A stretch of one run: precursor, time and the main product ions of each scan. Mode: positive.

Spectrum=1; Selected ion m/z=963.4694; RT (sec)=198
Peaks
627.5257 [0.20] / 628.5258 [0.80] / 628.5540 [0.40] / 628.5822 [0.20] / 905.5317 [0.20] / 963.4828 [1.00]
END

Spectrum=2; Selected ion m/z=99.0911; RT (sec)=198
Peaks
42.0370 [0.20] / 54.0346 [0.20] / 55.0590 [1.00] / 57.0473 [0.20] / 62.9605 [0.20] / 70.0634 [0.20] /
81.0467 [0.40] / 82.0632 [0.60] / 99.0948 [0.60]
END

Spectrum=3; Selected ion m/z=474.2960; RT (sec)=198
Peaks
121.1032 [0.33] / 127.1078 [0.33] / 141.1228 [0.33] / 155.0418 [0.33] / 156.1338 [0.33] / 162.0266 [0.67] /
179.0453 [0.33] / 179.0566 [0.33] / 233.2255 [0.67] / 261.2216 [0.33] / 279.2277 [0.67] / 293.1742 [0.33] /
296.2621 [1.00] / 311.1999 [0.67] / 311.2098 [0.67] / 311.2197 [0.33] / 340.0339 [0.33] / 354.2367 [0.33] /
431.2095 [0.67] / 431.2270 [1.00] / 456.2673 [0.67] / 456.3004 [0.67]
END

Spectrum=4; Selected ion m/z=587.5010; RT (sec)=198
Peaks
57.0664 [0.09] / 67.0477 [0.19] / 79.0540 [0.09] / 93.0625 [0.09] / 95.0851 [0.09] / 97.1017 [0.19] /
107.0846 [0.09] / 109.1007 [0.09] / 135.1167 [0.09] / 163.1447 [0.09] / 191.1746 [0.09] / 201.9302 [0.09] /
263.2378 [0.09] / 311.2495 [0.09] / 313.2459 [0.09] / 313.2633 [0.28] / 325.2722 [0.19] / 587.5095 [1.00]
END

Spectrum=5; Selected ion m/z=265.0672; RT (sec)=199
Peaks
44.0111 [0.06] / 56.0476 [0.13] / 61.0111 [0.19] / 68.0455 [0.06] / 70.9921 [0.06] / 82.0250 [0.06] /
82.0606 [0.13] / 96.0535 [0.06] / 101.0472 [0.06] / 102.0370 [0.06] / 104.0526 [0.06] / 114.0340 [0.13] /
114.0401 [0.19] / 114.0536 [0.39] / 116.0144 [0.13] / 136.0673 [1.00] / 144.0102 [0.06] / 145.0576 [0.06] /
160.0863 [0.06] / 178.0688 [0.06] / 187.0757 [0.06] / 189.0490 [0.06] / 196.9609 [0.06] / 204.1326 [0.06] /
217.0806 [0.13] / 223.9688 [0.06]
END

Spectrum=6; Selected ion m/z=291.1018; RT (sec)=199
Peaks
72.0712 [0.50] / 112.8965 [1.00] / 156.0406 [0.50] / 156.0634 [1.00] / 170.0950 [1.00] / 188.0803 [0.50] /
219.0811 [0.50] / 234.0737 [0.50]
END

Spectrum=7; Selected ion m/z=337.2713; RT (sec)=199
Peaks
56.0487 [0.33] / 71.0371 [0.33] / 81.0657 [0.67] / 84.0417 [0.67] / 88.0642 [0.67] / 96.0397 [0.33] /
116.0643 [0.33] / 121.0969 [0.33] / 126.0564 [0.67] / 126.0627 [0.33] / 136.0656 [0.33] / 138.0497 [0.33] /
144.0642 [0.67] / 154.0808 [1.00] / 177.0408 [0.67] / 182.0701 [0.33] / 205.1055 [0.33] / 212.0971 [0.33] /
234.0673 [0.33] / 278.1133 [0.33] / 291.1036 [0.33]
END

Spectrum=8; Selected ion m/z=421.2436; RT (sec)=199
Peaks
84.0855 [0.10] / 120.0815 [1.00] / 129.0974 [0.20] / 129.1118 [0.20] / 144.1013 [0.20] / 155.0137 [0.10] /
161.1316 [0.30] / 177.0352 [0.20] / 234.0436 [0.20] / 285.0433 [0.10] / 287.0135 [0.10] / 287.0563 [0.20] /
308.1926 [0.20] / 308.2074 [0.20] / 421.2382 [0.10]
END

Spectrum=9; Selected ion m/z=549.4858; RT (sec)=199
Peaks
57.0674 [0.05] / 67.0523 [0.05] / 71.0323 [0.05] / 71.0797 [0.05] / 71.0868 [0.05] / 81.0644 [0.11] /
83.0757 [0.05] / 83.0847 [0.11] / 95.0809 [0.11] / 97.0975 [0.05] / 109.1006 [0.16] / 121.0984 [0.05] /
125.1241 [0.05] / 127.1077 [0.05] / 151.1453 [0.05] / 177.0445 [0.11] / 221.2203 [0.05] / 237.2080 [0.05] /
239.2359 [0.05] / 313.2730 [0.05] / 336.0472 [0.05] / 444.0552 [0.05] / 490.1123 [0.05] / 549.4928 [1.00]
END

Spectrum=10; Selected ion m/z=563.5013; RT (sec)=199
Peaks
57.0685 [1.00] / 81.0707 [0.50] / 95.0878 [0.50] / 97.0975 [0.50] / 121.1031 [0.50] / 125.1257 [0.50] /
135.1035 [0.50] / 149.1205 [0.50] / 155.0067 [0.50] / 339.2593 [0.50] / 339.2827 [0.50] / 549.4796 [1.00] /
549.5126 [1.00]
END

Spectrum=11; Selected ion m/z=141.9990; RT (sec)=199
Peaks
44.0466 [0.33] / 44.0522 [0.67] / 62.0107 [1.00]
END

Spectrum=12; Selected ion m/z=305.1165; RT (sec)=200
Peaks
84.0417 [0.50] / 99.0234 [0.50] / 126.0501 [1.00] / 127.0206 [0.50] / 138.0463 [0.50] / 138.0645 [0.50] /
142.0607 [0.50] / 144.0642 [0.50] / 153.0325 [0.50] / 167.0827 [0.50] / 170.0510 [0.50] / 170.0694 [0.50] /
180.0639 [0.50]
END

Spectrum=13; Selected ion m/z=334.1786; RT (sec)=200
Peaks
84.0430 [0.50] / 84.0765 [0.50] / 129.1070 [1.00] / 144.0811 [0.50] / 146.0545 [0.50] / 185.0706 [0.50] /
189.0219 [0.50] / 203.0739 [0.50] / 254.2484 [0.50] / 280.2499 [0.50] / 316.2647 [0.50]
END

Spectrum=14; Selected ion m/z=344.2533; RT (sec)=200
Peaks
45.0312 [0.25] / 72.0783 [0.50] / 85.0249 [0.25] / 86.0946 [1.00] / 185.1720 [0.75]
END

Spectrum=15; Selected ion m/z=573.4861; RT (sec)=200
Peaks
67.0511 [0.05] / 71.0809 [0.05] / 81.0695 [0.16] / 81.0758 [0.05] / 85.0988 [0.05] / 95.0768 [0.11] /
97.1017 [0.05] / 109.1021 [0.05] / 121.1015 [0.05] / 135.1199 [0.05] / 145.0864 [0.05] / 177.1642 [0.05] /
184.0665 [0.05] / 243.1992 [0.05] / 285.2213 [0.05] / 311.2542 [0.05] / 313.2680 [0.16] / 313.2954 [0.05] /
401.2999 [0.05] / 573.4926 [1.00]
END

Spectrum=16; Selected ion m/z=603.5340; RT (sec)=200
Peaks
67.0523 [0.01] / 69.0718 [0.01] / 81.0682 [0.03] / 83.0821 [0.02] / 95.0891 [0.03] / 97.1030 [0.02] /
107.0874 [0.01] / 109.0992 [0.02] / 111.1207 [0.01] / 121.0984 [0.02] / 123.1202 [0.01] / 135.1150 [0.02] /
137.1348 [0.01] / 149.1359 [0.01] / 151.1488 [0.01] / 247.2393 [0.02] / 265.2546 [0.07] / 341.3020 [0.01] /
601.6362 [0.01] / 603.5403 [1.00]
END

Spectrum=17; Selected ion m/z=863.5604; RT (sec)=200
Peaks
603.5403 [1.00] / 678.5471 [0.05]
END

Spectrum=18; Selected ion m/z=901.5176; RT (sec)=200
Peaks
298.9940 [0.12] / 603.4885 [0.08] / 603.5334 [0.08] / 603.5507 [0.12] / 624.5226 [0.04] / 641.4926 [0.08] /
898.6979 [0.04] / 901.5099 [1.00]
END

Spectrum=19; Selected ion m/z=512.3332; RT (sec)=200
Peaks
86.0985 [0.11] / 104.1070 [0.71] / 133.0889 [0.11] / 184.0721 [1.00] / 327.1957 [0.11] / 494.2990 [0.11] /
494.3177 [0.21] / 494.3333 [0.11] / 494.3583 [0.11]
END

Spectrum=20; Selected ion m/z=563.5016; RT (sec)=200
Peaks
67.0534 [0.08] / 71.0880 [0.08] / 81.0707 [0.08] / 83.0808 [0.17] / 95.0836 [0.17] / 95.0891 [0.08] /
98.9800 [0.08] / 109.0976 [0.17] / 121.0968 [0.08] / 123.1154 [0.08] / 135.1133 [0.08] / 155.0136 [0.08] /
177.1716 [0.08] / 237.2209 [0.17] / 239.2445 [0.08] / 251.2279 [0.08] / 339.2643 [0.08] / 339.2773 [0.08] /
339.2980 [0.08] / 563.5045 [1.00]
END

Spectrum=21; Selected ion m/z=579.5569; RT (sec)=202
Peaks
95.0863 [1.00] / 240.2496 [1.00] / 577.7198 [1.00]
END

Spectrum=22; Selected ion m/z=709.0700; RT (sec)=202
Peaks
285.0431 [0.06] / 285.0668 [0.06] / 336.0546 [0.48] / 338.0515 [0.35] / 338.0644 [0.18] / 389.0591 [0.44] /
390.0658 [0.06] / 391.0517 [1.00] / 391.0906 [0.12] / 442.0643 [0.31] / 442.0849 [0.12] / 444.0579 [0.31] /
495.0552 [0.06] / 605.5369 [0.18]
END

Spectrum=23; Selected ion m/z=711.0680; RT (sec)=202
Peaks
179.0450 [0.05] / 230.0492 [0.05] / 283.0419 [0.05] / 285.0407 [0.12] / 336.0469 [0.42] / 338.0489 [0.97] /
340.0412 [0.28] / 353.0681 [0.05] / 389.0674 [0.36] / 391.0461 [1.00] / 392.0555 [0.10] / 393.0467 [0.56] /
442.0613 [0.21] / 444.0519 [0.65] / 445.0534 [0.05] / 446.0470 [0.29] / 446.0916 [0.10] / 497.0457 [0.05] /
499.0465 [0.05] / 709.0738 [0.05]
END

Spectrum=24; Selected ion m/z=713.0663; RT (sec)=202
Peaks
179.0432 [0.04] / 232.0420 [0.04] / 283.0608 [0.06] / 285.0502 [0.10] / 287.0252 [0.04] / 287.0442 [0.04] /
287.0561 [0.06] / 336.0495 [0.21] / 338.0385 [0.74] / 339.0547 [0.06] / 340.0438 [0.73] / 342.0368 [0.13] /
355.0750 [0.04] / 389.0507 [0.22] / 389.8272 [0.04] / 391.0434 [0.98] / 392.0388 [0.06] / 392.0555 [0.08] /
392.0778 [0.04] / 393.0606 [1.00] / 394.0502 [0.04] / 395.0495 [0.31] / 442.0643 [0.06] / 442.0879 [0.04] /
444.0549 [0.25] / 445.0415 [0.04] / 446.0589 [0.53] / 448.0377 [0.29] / 497.0613 [0.04] / 499.0465 [0.04]
END

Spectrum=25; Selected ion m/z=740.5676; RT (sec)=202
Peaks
338.0463 [1.00] / 393.0355 [1.00] / 446.0352 [1.00]
END

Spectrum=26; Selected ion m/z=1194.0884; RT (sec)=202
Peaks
819.0677 [1.00] / 819.0999 [0.67] / 821.0516 [1.00] / 821.0878 [0.33] / 872.0715 [1.00] / 872.1047 [1.00] /
873.0553 [0.67] / 873.9897 [0.33] / 874.0479 [1.00] / 874.0936 [1.00] / 876.0432 [0.67] / 876.0764 [0.33] /
900.5897 [0.33] / 927.0578 [0.33] / 929.0570 [0.33]
END

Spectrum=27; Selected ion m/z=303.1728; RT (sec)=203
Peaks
76.0213 [0.25] / 81.0669 [0.25] / 118.0590 [0.25] / 121.0969 [0.25] / 130.0732 [0.25] / 132.0778 [0.25] /
135.1117 [0.25] / 135.1215 [0.25] / 137.0411 [0.25] / 146.0579 [1.00] / 159.0886 [0.25] / 170.0510 [0.25] /
182.1517 [0.75] / 188.0649 [0.50] / 205.1115 [0.25] / 223.1158 [0.50] / 240.1431 [0.75] / 240.1562 [0.25] /
257.1539 [0.25] / 258.1576 [0.25] / 285.1074 [0.25]
END

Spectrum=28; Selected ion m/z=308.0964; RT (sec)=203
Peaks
69.0648 [0.25] / 114.0866 [0.25] / 122.9924 [1.00] / 167.0119 [0.25] / 194.0334 [0.50] / 246.0653 [0.25] /
262.0807 [0.25]
END

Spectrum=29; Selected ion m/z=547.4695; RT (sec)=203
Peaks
87.0425 [0.17] / 97.1017 [0.17] / 109.1021 [0.17] / 121.0938 [0.17] / 121.1124 [0.17] / 135.1199 [0.17] /
149.1291 [0.17] / 237.2167 [0.17] / 265.2569 [0.17] / 547.4623 [1.00]
END

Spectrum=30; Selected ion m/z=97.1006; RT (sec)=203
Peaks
42.0342 [1.00]
END

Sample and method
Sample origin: Homo sapiens
Instrument: ABI Sciex 6600 TripleTOF
Sample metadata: strain: PLC/PRF/5 (PLC) hepatocellular carcinoma cell line; genotype: wild type; material: Cultured cells; chromatography: HILIC; ACQUITY UPLC BEH Amide (100 x 2.1mm,1.7um)
Data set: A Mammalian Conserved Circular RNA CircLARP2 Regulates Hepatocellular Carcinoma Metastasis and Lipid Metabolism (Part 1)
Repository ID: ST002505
